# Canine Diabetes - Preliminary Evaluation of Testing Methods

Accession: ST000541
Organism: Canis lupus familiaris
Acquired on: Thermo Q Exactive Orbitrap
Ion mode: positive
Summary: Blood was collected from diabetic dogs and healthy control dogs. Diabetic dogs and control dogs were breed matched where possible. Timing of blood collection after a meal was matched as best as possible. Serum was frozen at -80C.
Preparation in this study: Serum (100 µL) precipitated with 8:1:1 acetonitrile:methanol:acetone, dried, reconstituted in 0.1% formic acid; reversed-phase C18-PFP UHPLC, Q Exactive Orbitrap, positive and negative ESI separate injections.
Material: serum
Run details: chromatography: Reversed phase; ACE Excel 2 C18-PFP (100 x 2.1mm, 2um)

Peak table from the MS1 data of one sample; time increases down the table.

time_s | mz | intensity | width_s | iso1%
687 | 336.1911 | 1.9e5 | 1 | 32
687 | 70.0124 | 4.8e5 | 2 | -
687 | 151.5251 | 2.8e5 | 2 | -
687 | 191.5511 | 2.4e5 | 2 | -
687 | 151.5440 | 1.9e5 | 2 | 25
688 | 79.0178 | 1.8e5 | 14 | -
688 | 449.3262 | 2.0e5 | 9 | -
688 | 89.5066 | 9.8e5 | 1 | -
689 | 172.1692 | 3.0e5 | 2 | -
689 | 558.4209 | 2.3e5 | 9 | -
689 | 90.5067 | 1.4e6 | 4 | -
689 | 89.5066 | 1.0e6 | 1 | -
690 | 343.2946 | 2.0e5 | 2 | 25
690 | 82.0221 | 4.9e5 | 4 | -
690 | 251.1268 | 1.8e5 | 3 | -
690 | 83.5168 | 1.8e5 | 2 | -
691 | 279.1582 | 4.5e5 | 2 | 22
691 | 352.2236 | 2.2e5 | 2 | -
691 | 165.0906 | 2.3e5 | 2 | -
691 | 90.5067 | 1.4e6 | 2 | -
691 | 151.0750 | 3.1e5 | 4 | 13
692 | 91.5044 | 5.2e5 | 5 | -
692 | 82.0221 | 4.9e5 | 2 | -
692 | 89.0081 | 2.9e5 | 5 | -
692 | 82.5371 | 2.3e5 | 61 | -
693 | 89.5066 | 1.0e6 | 2 | -
693 | 83.5168 | 1.9e5 | 2 | -
693 | 70.0125 | 5.1e5 | 6 | -
693 | 169.1583 | 3.0e5 | 4 | 15
693 | 328.2472 | 2.4e5 | 4 | 27
693 | 91.5044 | 5.3e5 | 1 | -
693 | 92.5223 | 2.2e5 | 3 | -
694 | 405.3001 | 1.9e5 | 8 | -
694 | 73.0646 | 1.8e5 | 1 | -
694 | 89.5066 | 1.1e6 | 2 | -
695 | 514.3942 | 2.7e5 | 7 | 29
695 | 89.0081 | 2.7e5 | 1 | -
695 | 427.3129 | 2.5e5 | 10 | 13
695 | 82.0221 | 4.9e5 | 2 | -
695 | 89.0080 | 2.9e5 | 1 | -
695 | 70.0124 | 5.4e5 | 4 | -
695 | 311.2184 | 3.5e5 | 2 | 18
695 | 102.0066 | 2.5e5 | 4 | -
695 | 184.6086 | 2.3e5 | 3 | -
696 | 90.5067 | 1.4e6 | 4 | -
696 | 289.2365 | 1.1e6 | 3 | 19
696 | 145.1220 | 9.9e5 | 3 | 10
696 | 73.0646 | 7.5e5 | 3 | 4
696 | 91.5044 | 5.8e5 | 4 | -
697 | 102.0620 | 2.1e5 | 4 | -
697 | 83.5168 | 1.8e5 | 2 | -
697 | 182.1172 | 4.8e5 | 2 | 11
698 | 295.2259 | 8.7e5 | 3 | 20
698 | 169.1219 | 2.0e5 | 5 | -
698 | 348.2733 | 1.8e5 | 4 | 21
698 | 544.3858 | 1.8e5 | 10 | 65
698 | 316.2472 | 2.1e5 | 2 | 15
699 | 522.3738 | 2.3e5 | 9 | -
699 | 92.5223 | 2.3e5 | 10 | -
699 | 140.0679 | 1.4e6 | 10 | -
699 | 353.2289 | 1.3e6 | 4 | 22
700 | 205.6138 | 1.3e6 | 4 | 29
700 | 313.2364 | 7.4e5 | 4 | 20
700 | 540.3649 | 6.8e5 | 4 | -
700 | 226.1269 | 3.4e5 | 4 | 25
700 | 353.1561 | 3.5e5 | 2 | 18
700 | 113.0593 | 1.9e5 | 3 | -
700 | 225.1479 | 1.8e5 | 3 | -
700 | 348.2007 | 5.0e5 | 2 | 17
700 | 89.5066 | 1.1e6 | 6 | -
701 | 500.3601 | 2.9e5 | 11 | 65
701 | 470.3676 | 2.9e5 | 8 | -
701 | 704.5150 | 2.2e5 | 8 | -
701 | 541.3676 | 1.9e5 | 4 | 23
701 | 289.6593 | 1.9e5 | 4 | -
701 | 104.1067 | 3.0e5 | 6 | -
702 | 89.5066 | 1.1e6 | 3 | -
702 | 82.0221 | 4.9e5 | 14 | -
702 | 102.0064 | 2.4e5 | 1 | -
702 | 91.5044 | 6.3e5 | 10 | -
704 | 660.4883 | 2.5e5 | 9 | -
705 | 478.8488 | 2.1e5 | 9 | -
705 | 92.5222 | 1.8e5 | 1 | -
705 | 89.0081 | 3.3e5 | 1 | -
706 | 92.5223 | 2.1e5 | 5 | -
706 | 89.5066 | 1.2e6 | 2 | -
706 | 213.1480 | 2.0e5 | 3 | -
707 | 89.0081 | 3.3e5 | 2 | -
707 | 456.8356 | 2.1e5 | 9 | -
707 | 89.5066 | 1.1e6 | 1 | -
707 | 478.3473 | 3.7e5 | 10 | -
707 | 595.4203 | 2.1e5 | 9 | 29
707 | 447.8205 | 2.0e5 | 10 | 22
708 | 304.1746 | 8.0e5 | 2 | 15
708 | 456.3340 | 4.9e5 | 8 | -
708 | 113.0594 | 6.2e5 | 2 | 6
708 | 89.0081 | 3.2e5 | 1 | -
709 | 70.0125 | 5.1e5 | 16 | -
709 | 573.4063 | 2.5e5 | 9 | -
709 | 616.4623 | 2.8e5 | 9 | -
709 | 426.3414 | 2.2e5 | 5 | -
710 | 378.2392 | 3.3e5 | 2 | 20
710 | 89.5066 | 1.1e6 | 3 | -
710 | 434.3209 | 4.4e5 | 9 | 45
710 | 573.9090 | 1.8e5 | 7 | 43
711 | 313.2364 | 2.7e5 | 2 | 19
711 | 89.0081 | 3.5e5 | 6 | -
711 | 209.1532 | 2.2e5 | 3 | 15
711 | 425.8075 | 1.8e5 | 9 | -
713 | 214.0890 | 3.2e5 | 2 | -
713 | 188.0613 | 2.0e5 | 2 | 22
714 | 102.0606 | 2.6e5 | 6 | -
714 | 89.5066 | 1.2e6 | 5 | -
714 | 82.0221 | 4.6e5 | 20 | -
714 | 92.5223 | 2.1e5 | 34 | -
714 | 209.1167 | 3.2e5 | 3 | -
714 | 83.5168 | 1.8e5 | 2 | -
714 | 482.3677 | 3.7e5 | 4 | 29
715 | 551.3941 | 3.5e5 | 10 | 59
715 | 412.3076 | 3.4e5 | 10 | 48
715 | 414.7852 | 1.8e5 | 10 | 45
715 | 102.0072 | 2.4e5 | 2 | -
715 | 282.2056 | 4.0e5 | 2 | 16
715 | 70.0124 | 4.2e5 | 2 | -
716 | 177.1269 | 1.8e5 | 3 | -
716 | 70.0124 | 4.4e5 | 2 | -
716 | 520.8677 | 1.8e5 | 8 | 23
717 | 529.3811 | 4.6e5 | 10 | 55
717 | 646.4541 | 2.0e5 | 10 | -
717 | 572.4358 | 3.3e5 | 9 | -
717 | 259.1896 | 3.0e5 | 2 | 17
717 | 190.0985 | 1.8e5 | 2 | 23
717 | 89.5066 | 1.1e6 | 2 | -
718 | 181.1219 | 3.3e5 | 3 | 12
718 | 169.1582 | 2.5e5 | 3 | -
718 | 89.5066 | 1.2e6 | 2 | -
718 | 70.0124 | 4.1e5 | 1 | -
718 | 498.8545 | 2.3e5 | 9 | -
718 | 102.0061 | 2.3e5 | 4 | -
718 | 762.5557 | 2.3e5 | 9 | 46
719 | 507.3680 | 4.8e5 | 10 | 56
719 | 624.4414 | 2.6e5 | 7 | 69
720 | 89.5066 | 1.2e6 | 1 | -
720 | 89.0081 | 3.4e5 | 4 | -
720 | 70.0124 | 4.2e5 | 4 | -
722 | 89.0080 | 3.5e5 | 3 | -
722 | 89.5065 | 1.2e6 | 3 | -
722 | 487.8325 | 2.0e5 | 8 | 66
722 | 476.8415 | 2.6e5 | 9 | 53
722 | 485.3548 | 5.7e5 | 10 | 57
722 | 602.4278 | 3.3e5 | 10 | 61
722 | 253.1425 | 2.0e5 | 2 | -
723 | 528.4093 | 3.1e5 | 6 | 25
724 | 70.0124 | 4.4e5 | 12 | -
724 | 718.5295 | 2.8e5 | 9 | 34
724 | 89.0080 | 3.8e5 | 1 | -
725 | 89.5066 | 1.3e6 | 3 | -
725 | 91.5044 | 8.3e5 | 19 | -
725 | 185.1531 | 3.2e5 | 4 | -
725 | 454.8284 | 2.4e5 | 9 | -
725 | 446.3148 | 1.8e5 | 8 | -
725 | 102.0062 | 2.3e5 | 5 | -
726 | 230.2471 | 6.4e5 | 2 | 16
726 | 465.8193 | 2.3e5 | 9 | -
726 | 463.3417 | 5.7e5 | 10 | 54
726 | 580.4154 | 4.2e5 | 8 | 61
727 | 277.1790 | 9.7e5 | 2 | 20
727 | 262.1429 | 3.9e5 | 2 | 17
728 | 558.4018 | 4.8e5 | 9 | 60
728 | 674.5037 | 2.8e5 | 10 | -
729 | 89.5066 | 1.3e6 | 3 | -
730 | 333.1661 | 1.7e5 | 2 | 18
730 | 216.0956 | 3.0e5 | 2 | 30
730 | 549.8886 | 2.0e5 | 10 | -
731 | 441.3285 | 5.9e5 | 9 | 55
731 | 536.8903 | 3.1e5 | 9 | 10
731 | 186.2212 | 2.8e5 | 3 | 16
731 | 653.4620 | 2.7e5 | 8 | -
731 | 432.8152 | 2.3e5 | 8 | -
731 | 153.1271 | 1.9e5 | 3 | -
731 | 171.1375 | 6.3e5 | 3 | 11
731 | 209.1530 | 2.6e5 | 3 | 16
731 | 89.0081 | 3.8e5 | 2 | -
732 | 227.1998 | 2.3e5 | 2 | -
732 | 527.8755 | 2.3e5 | 9 | 52
732 | 443.8061 | 2.2e5 | 9 | -
733 | 536.3893 | 5.4e5 | 9 | -
733 | 89.5066 | 1.4e6 | 3 | -
733 | 82.0221 | 3.9e5 | 9 | -
733 | 89.0080 | 3.7e5 | 3 | -
733 | 538.8668 | 1.9e5 | 9 | 58
733 | 102.0064 | 2.1e5 | 2 | -
734 | 484.3831 | 2.3e5 | 6 | -
735 | 89.5066 | 1.3e6 | 3 | -
735 | 89.0080 | 4.0e5 | 2 | -
735 | 631.4444 | 2.4e5 | 11 | 35
735 | 419.3153 | 3.3e5 | 10 | 45
735 | 376.2007 | 1.8e5 | 4 | 29
736 | 631.9504 | 2.1e5 | 9 | -
736 | 302.2138 | 5.6e5 | 2 | 21
